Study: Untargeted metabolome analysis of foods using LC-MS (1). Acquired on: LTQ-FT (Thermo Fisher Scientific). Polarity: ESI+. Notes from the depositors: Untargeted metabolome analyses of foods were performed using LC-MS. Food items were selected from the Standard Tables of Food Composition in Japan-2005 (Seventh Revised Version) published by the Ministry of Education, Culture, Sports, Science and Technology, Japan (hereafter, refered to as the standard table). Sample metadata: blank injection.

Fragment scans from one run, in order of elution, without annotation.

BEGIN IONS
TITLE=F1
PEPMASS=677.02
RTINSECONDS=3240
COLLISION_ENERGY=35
336.30 10
426.44 100
553.01 48
616.58 82
623.24 14
628.22 49
646.97 36
END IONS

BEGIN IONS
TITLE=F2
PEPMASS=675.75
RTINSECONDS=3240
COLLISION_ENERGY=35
195.27 35
350.07 52
482.99 35
639.22 100
657.57 38
658.61 20
659.28 72
END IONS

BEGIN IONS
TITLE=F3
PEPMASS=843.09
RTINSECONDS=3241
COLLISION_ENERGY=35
326.15 26
641.22 100
801.12 62
804.51 73
809.02 100
813.10 33
END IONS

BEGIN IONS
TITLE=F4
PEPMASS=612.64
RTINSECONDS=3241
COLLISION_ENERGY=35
197.17 11
214.72 14
298.79 29
315.17 23
323.49 17
372.04 13
401.45 18
420.76 11
433.39 11
505.49 53
544.20 11
572.44 24
577.73 29
592.44 19
593.95 100
595.16 85
604.65 96
612.75 16
END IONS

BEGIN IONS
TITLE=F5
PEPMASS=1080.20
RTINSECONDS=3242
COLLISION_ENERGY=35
480.41 95
1061.74 100
END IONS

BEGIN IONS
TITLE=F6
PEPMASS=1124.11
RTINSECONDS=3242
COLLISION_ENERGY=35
890.94 100
974.83 75
END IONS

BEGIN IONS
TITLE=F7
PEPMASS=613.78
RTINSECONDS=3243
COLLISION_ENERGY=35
177.00 13
191.32 22
313.73 8
367.50 11
388.08 13
423.53 19
455.11 20
472.95 27
515.18 13
528.81 45
567.64 20
572.80 8
583.27 17
595.32 9
596.19 100
613.82 58
END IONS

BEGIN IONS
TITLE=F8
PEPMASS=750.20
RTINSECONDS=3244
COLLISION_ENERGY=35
696.38 12
732.10 100
END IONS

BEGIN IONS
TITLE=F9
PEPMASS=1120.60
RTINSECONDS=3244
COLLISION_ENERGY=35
393.33 100
517.93 13
748.55 51
871.24 63
970.19 63
990.19 79
1028.71 27
END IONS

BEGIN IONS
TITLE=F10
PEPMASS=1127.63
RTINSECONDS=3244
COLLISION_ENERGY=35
930.12 100
END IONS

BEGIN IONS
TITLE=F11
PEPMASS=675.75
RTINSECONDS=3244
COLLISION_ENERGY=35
437.75 13
547.89 15
549.54 96
642.64 38
657.07 40
657.77 100
END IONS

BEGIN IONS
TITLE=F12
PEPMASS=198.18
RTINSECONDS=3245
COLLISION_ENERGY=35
69.07 21
81.25 12
82.93 31
84.96 9
93.13 15
94.86 23
97.00 64
101.87 12
111.15 15
114.08 28
120.96 100
128.08 16
138.04 12
139.41 11
157.08 18
169.09 21
180.22 18
181.23 35
END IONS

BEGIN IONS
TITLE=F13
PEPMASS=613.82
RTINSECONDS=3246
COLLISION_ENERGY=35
308.87 22
396.98 17
521.02 40
535.06 29
567.66 8
592.67 100
595.32 37
596.17 21
614.16 33
END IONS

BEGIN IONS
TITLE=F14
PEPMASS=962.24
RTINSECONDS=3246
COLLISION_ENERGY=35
342.77 51
942.64 100
944.12 33
END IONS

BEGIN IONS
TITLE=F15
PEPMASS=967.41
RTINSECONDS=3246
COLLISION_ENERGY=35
431.67 31
710.71 100
957.56 82
END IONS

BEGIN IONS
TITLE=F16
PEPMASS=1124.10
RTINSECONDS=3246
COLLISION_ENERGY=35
497.18 57
553.08 100
END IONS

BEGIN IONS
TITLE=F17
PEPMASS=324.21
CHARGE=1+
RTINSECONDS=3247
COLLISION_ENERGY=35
268.13 100
END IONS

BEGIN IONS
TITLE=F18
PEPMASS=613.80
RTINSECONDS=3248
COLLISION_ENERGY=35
595.00 100
596.22 62
END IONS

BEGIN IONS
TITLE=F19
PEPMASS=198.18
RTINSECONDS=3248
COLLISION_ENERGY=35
68.88 21
81.01 35
82.91 88
93.01 27
94.97 14
96.92 100
107.08 56
109.14 28
110.99 37
114.09 19
120.97 53
135.03 17
138.09 17
141.64 14
156.15 17
156.88 57
163.08 15
180.07 19
END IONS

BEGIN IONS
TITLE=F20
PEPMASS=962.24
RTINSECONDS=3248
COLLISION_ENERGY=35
544.58 82
797.74 27
908.10 100
END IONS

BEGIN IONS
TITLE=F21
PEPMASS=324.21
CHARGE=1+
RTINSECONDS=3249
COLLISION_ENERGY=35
212.13 4
268.14 100
END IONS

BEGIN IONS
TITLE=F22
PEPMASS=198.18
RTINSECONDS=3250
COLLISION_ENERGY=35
69.00 26
70.96 12
82.87 100
92.95 60
96.96 52
99.98 28
106.99 49
109.11 27
111.06 51
112.31 13
114.03 31
120.84 62
127.99 16
139.04 14
155.95 26
156.82 39
180.03 71
181.26 31
END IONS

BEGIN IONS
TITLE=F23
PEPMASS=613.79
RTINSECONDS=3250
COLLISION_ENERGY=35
261.02 97
281.20 72
300.08 40
379.03 22
464.50 63
481.33 100
553.61 92
554.31 25
567.33 47
568.47 40
595.29 42
END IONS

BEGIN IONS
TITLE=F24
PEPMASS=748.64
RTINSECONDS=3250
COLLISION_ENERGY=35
730.21 100
END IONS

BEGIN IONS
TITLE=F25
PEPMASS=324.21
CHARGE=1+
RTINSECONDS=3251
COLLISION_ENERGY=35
212.09 2
268.17 100
END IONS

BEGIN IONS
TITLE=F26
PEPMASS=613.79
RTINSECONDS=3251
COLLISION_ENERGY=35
268.08 30
322.67 53
352.95 42
360.67 35
364.48 100
372.53 86
550.53 60
551.21 51
566.75 30
595.07 94
596.44 90
604.76 56
END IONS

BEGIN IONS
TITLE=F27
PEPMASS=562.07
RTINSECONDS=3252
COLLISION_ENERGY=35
219.23 14
245.27 36
304.74 7
339.10 23
367.59 27
468.12 74
500.02 30
506.08 8
515.98 20
518.21 21
521.03 15
537.55 40
543.19 100
544.22 99
545.01 56
553.10 52
558.87 34
END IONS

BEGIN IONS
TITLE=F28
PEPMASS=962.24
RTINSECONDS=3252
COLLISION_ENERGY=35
746.59 100
866.17 38
END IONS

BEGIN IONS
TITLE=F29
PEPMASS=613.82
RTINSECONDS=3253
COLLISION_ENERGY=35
371.55 22
542.64 27
559.40 64
569.37 100
END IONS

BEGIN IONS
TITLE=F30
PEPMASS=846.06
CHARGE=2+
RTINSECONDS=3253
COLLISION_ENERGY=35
339.55 42
654.21 22
669.30 22
728.33 60
823.09 100
826.71 40
837.69 76
855.69 81
1594.19 38
1656.46 43
1669.89 39
1689.80 12
END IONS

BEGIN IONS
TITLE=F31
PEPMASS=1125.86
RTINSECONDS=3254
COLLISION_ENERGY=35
735.65 28
881.02 95
938.90 28
1088.98 100
1108.45 95
END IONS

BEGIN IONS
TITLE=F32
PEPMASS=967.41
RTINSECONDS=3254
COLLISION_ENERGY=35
777.06 100
809.63 57
END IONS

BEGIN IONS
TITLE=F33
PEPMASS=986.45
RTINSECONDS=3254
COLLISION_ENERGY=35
868.19 100
875.31 28
909.69 46
920.23 100
947.91 68
END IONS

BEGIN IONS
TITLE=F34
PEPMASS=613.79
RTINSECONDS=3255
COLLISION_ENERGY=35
242.84 100
396.23 36
464.99 14
533.31 19
542.22 61
592.71 15
END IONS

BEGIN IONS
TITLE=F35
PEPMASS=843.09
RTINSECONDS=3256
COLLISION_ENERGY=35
371.17 100
649.82 53
664.70 78
758.92 18
779.17 60
796.44 31
824.55 63
END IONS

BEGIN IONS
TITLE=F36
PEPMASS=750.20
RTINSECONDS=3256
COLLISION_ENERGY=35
696.09 39
709.40 45
727.07 100
732.55 61
749.95 75
END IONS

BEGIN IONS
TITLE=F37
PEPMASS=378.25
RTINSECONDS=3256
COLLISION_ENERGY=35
155.32 15
157.10 18
169.32 11
197.18 13
216.65 24
221.23 24
275.14 23
288.88 28
292.00 12
307.30 15
309.52 10
310.74 22
316.27 13
337.20 34
342.71 45
350.44 17
359.78 64
361.14 100
END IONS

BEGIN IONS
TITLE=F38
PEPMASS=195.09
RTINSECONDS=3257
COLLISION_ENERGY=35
89.12 6
95.18 2
123.21 4
125.00 4
132.88 22
138.01 100
139.00 5
149.14 5
151.24 9
153.84 15
159.19 5
177.10 33
END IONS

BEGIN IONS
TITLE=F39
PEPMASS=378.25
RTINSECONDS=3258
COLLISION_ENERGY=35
120.89 14
133.33 8
170.95 24
199.99 35
209.44 19
210.73 9
221.18 30
288.99 16
300.76 10
329.35 9
332.64 21
333.42 24
343.16 85
350.14 12
359.46 27
360.19 10
361.14 100
369.27 19
END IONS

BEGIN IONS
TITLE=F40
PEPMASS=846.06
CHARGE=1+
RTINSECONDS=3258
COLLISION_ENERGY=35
292.29 44
367.98 16
552.18 49
610.17 17
683.23 35
777.42 100
END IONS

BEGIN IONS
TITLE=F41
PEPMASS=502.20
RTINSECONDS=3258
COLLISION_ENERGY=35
260.38 30
310.32 19
371.94 13
385.33 18
395.20 29
454.41 34
467.19 26
483.44 100
484.24 35
END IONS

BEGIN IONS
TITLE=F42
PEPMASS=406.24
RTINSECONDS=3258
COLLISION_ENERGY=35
127.04 31
152.95 53
179.25 49
289.81 25
334.29 30
335.02 36
339.38 8
346.12 24
357.05 100
371.20 43
375.00 45
378.57 15
389.34 62
END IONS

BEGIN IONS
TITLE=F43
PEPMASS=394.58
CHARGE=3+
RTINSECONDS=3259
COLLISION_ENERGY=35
262.53 8
317.22 26
334.07 19
334.93 22
352.22 45
358.46 60
365.44 33
377.36 100
394.91 29
END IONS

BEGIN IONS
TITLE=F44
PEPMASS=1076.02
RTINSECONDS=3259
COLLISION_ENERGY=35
370.04 9
377.59 40
527.05 100
END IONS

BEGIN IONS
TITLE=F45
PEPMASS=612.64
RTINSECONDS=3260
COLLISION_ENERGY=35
309.00 84
395.04 87
576.85 63
594.67 100
END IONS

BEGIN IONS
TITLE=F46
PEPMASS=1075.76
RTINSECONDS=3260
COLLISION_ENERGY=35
801.31 100
END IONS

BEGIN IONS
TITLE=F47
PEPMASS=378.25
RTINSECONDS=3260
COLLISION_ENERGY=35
151.35 8
159.93 9
161.11 11
177.36 13
179.18 7
215.93 18
216.63 7
227.09 7
252.96 10
289.01 12
308.48 6
315.22 15
320.26 8
337.04 31
343.03 32
359.34 9
360.31 51
361.24 100
END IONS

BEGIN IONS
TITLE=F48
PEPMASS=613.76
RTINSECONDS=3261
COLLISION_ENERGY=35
267.37 19
532.99 30
591.62 100
595.52 87
596.14 50
599.68 49
END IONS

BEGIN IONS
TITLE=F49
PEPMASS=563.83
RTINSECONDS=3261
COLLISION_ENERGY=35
232.91 44
268.95 70
313.29 36
500.00 20
528.26 100
536.45 25
545.37 19
546.53 17
553.03 36
END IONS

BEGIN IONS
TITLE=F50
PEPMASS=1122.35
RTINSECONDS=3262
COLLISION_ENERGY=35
359.07 15
435.13 6
446.49 3
665.89 10
678.37 26
715.79 18
758.34 10
783.04 8
878.26 69
880.23 18
890.18 29
891.41 10
970.10 15
990.13 100
991.07 24
1122.10 43
END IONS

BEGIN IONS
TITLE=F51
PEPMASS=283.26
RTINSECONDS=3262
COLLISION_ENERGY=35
133.08 4
135.21 5
149.14 5
176.98 17
182.62 4
191.13 4
195.00 6
207.23 6
209.05 4
223.48 4
227.19 4
229.26 6
237.18 4
239.88 4
241.82 8
247.33 42
255.09 4
265.16 100
END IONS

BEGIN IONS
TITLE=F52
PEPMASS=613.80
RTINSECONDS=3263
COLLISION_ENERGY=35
350.26 29
455.31 23
536.40 29
556.73 69
568.73 48
574.58 87
577.07 100
596.00 94
END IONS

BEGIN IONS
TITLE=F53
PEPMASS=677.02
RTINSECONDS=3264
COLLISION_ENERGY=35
592.04 100
END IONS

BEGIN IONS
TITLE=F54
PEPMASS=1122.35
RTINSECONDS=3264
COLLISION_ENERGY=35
443.17 6
563.94 3
652.06 4
660.28 3
667.05 6
767.15 3
768.46 9
778.10 10
878.19 7
878.90 2
890.12 43
971.24 25
990.08 100
991.23 25
1122.26 46
END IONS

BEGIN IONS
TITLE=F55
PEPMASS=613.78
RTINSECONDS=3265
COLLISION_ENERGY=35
213.80 21
293.32 100
295.28 50
397.58 44
427.71 24
453.21 41
501.48 52
516.80 16
540.14 16
577.53 20
588.91 30
589.96 50
594.89 22
595.93 61
597.21 31
598.70 35
END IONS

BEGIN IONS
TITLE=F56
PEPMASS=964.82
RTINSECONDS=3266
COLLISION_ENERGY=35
730.28 58
884.22 100
926.52 69
956.27 79
END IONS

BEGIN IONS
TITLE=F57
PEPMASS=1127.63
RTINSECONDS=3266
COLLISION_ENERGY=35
864.08 36
1020.53 16
1054.17 42
1070.35 100
1084.98 14
END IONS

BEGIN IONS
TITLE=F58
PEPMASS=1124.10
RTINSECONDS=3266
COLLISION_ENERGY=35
780.47 33
891.74 53
923.03 31
945.48 43
994.07 74
1092.69 100
END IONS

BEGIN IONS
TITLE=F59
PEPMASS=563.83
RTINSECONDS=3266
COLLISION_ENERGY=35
255.04 30
308.79 26
312.83 55
394.41 36
445.07 18
509.89 34
518.28 34
519.22 16
520.42 19
522.34 14
527.43 24
532.32 41
533.14 27
534.91 11
545.00 82
546.67 27
547.36 31
548.23 100
END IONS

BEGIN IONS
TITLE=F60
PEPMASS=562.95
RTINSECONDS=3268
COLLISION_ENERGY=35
239.15 9
294.86 11
297.11 41
354.30 24
366.14 19
419.03 13
472.32 34
481.37 16
483.24 11
499.30 25
515.04 14
518.32 10
526.21 19
544.33 100
545.40 55
552.50 10
560.84 17
END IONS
